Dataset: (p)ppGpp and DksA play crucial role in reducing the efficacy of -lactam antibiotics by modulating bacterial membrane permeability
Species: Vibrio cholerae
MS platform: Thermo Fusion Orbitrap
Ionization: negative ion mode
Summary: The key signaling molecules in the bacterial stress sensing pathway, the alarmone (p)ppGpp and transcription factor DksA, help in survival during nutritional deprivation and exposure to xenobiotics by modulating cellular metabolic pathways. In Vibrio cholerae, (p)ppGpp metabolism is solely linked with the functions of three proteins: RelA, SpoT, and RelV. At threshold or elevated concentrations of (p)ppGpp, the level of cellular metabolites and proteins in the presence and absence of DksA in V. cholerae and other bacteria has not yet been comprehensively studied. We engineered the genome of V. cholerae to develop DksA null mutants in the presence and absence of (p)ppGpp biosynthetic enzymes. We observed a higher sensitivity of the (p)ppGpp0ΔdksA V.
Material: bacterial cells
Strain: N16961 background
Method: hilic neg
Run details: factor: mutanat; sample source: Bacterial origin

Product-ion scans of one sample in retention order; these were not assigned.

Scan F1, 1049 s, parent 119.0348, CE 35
59.0135 999

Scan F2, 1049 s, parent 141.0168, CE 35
59.0135 999

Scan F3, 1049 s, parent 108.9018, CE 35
52.4109 939; 52.6455 847; 55.5787 781; 60.7763 868; 61.1076 999; 63.5288 815; 76.4303 848; 83.6863 848

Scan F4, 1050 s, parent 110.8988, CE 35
51.8375 883; 54.5764 828; 55.5015 928; 61.9652 914; 67.1343 960; 67.6459 764; 67.7032 826; 88.0826 945; 94.7442 999

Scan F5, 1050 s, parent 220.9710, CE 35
56.0815 434; 59.0134 999; 100.1238 491; 205.1229 474

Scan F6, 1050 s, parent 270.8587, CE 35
59.0135 999; 106.1153 619; 218.0753 654; 240.2338 676

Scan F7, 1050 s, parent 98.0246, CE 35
51.7754 784; 71.1231 930; 90.3734 999

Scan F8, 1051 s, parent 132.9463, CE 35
50.9265 129; 59.0135 999; 69.0305 138; 71.7849 125; 72.2137 137; 84.3747 149; 106.2866 138; 109.7551 126; 117.2497 128; 121.6126 126; 125.3217 122

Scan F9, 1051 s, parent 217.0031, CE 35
57.2336 50; 59.0135 999; 62.8134 46; 105.2435 51; 125.2727 51; 126.5323 47; 174.9919 214; 209.7060 51

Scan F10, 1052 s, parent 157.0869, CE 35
59.0135 999

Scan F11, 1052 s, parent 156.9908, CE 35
59.0135 999

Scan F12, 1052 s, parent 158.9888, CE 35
59.0135 999; 61.0176 61

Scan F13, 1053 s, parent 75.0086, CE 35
60.5951 263; 61.4947 264; 61.5146 251; 75.0082 999

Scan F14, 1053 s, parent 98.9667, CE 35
59.0135 322; 59.0597 241; 60.9926 999; 94.0750 233

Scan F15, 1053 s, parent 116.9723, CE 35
51.3047 296; 59.0133 999; 65.5165 281; 66.2572 358; 73.0289 400; 75.0083 430; 78.8252 364; 81.5338 282; 84.7649 297; 86.3427 330; 91.3295 305; 101.7790 295

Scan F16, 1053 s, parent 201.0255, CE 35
53.0465 107; 53.9895 93; 59.0135 999; 124.0382 127; 185.8139 117

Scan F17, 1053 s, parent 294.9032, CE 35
52.8957 124; 59.0135 999; 70.9805 94; 81.9124 114; 120.9670 115; 190.1086 115; 206.1483 109

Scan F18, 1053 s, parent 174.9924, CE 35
59.0136 999; 62.0551 190; 66.0171 202; 86.9751 189

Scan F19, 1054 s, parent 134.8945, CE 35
59.0133 999; 65.0474 376; 88.9485 420; 134.8940 870

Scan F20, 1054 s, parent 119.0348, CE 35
59.0135 999

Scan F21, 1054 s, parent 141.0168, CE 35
59.0135 999

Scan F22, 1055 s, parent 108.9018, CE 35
54.2996 873; 57.2018 999; 58.0363 843; 60.4575 901

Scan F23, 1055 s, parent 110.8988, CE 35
51.0403 961; 57.9677 999; 61.4044 954; 90.8308 977

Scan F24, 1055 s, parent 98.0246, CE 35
52.6439 979; 56.8231 953; 63.5489 999; 76.4859 992; 82.1981 934; 87.7477 996; 91.5727 873; 93.6504 952; 96.1958 975

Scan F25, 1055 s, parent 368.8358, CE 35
51.0618 776; 87.9586 838; 155.0161 810; 165.0679 993; 290.9482 999

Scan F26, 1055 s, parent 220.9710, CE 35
59.0134 998; 119.0386 447; 166.9831 999; 205.1227 486

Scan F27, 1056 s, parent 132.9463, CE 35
55.9890 138; 59.0135 999; 124.8652 153; 125.0610 152

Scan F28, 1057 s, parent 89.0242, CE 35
51.3139 995; 52.9808 917; 54.1887 967; 55.2353 859; 89.0242 999

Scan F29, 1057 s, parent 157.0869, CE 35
59.0135 999

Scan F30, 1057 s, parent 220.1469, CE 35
58.8935 147; 59.0134 300; 124.0579 204; 148.0525 146; 166.9835 203; 187.2151 181; 205.1227 182; 220.1465 999
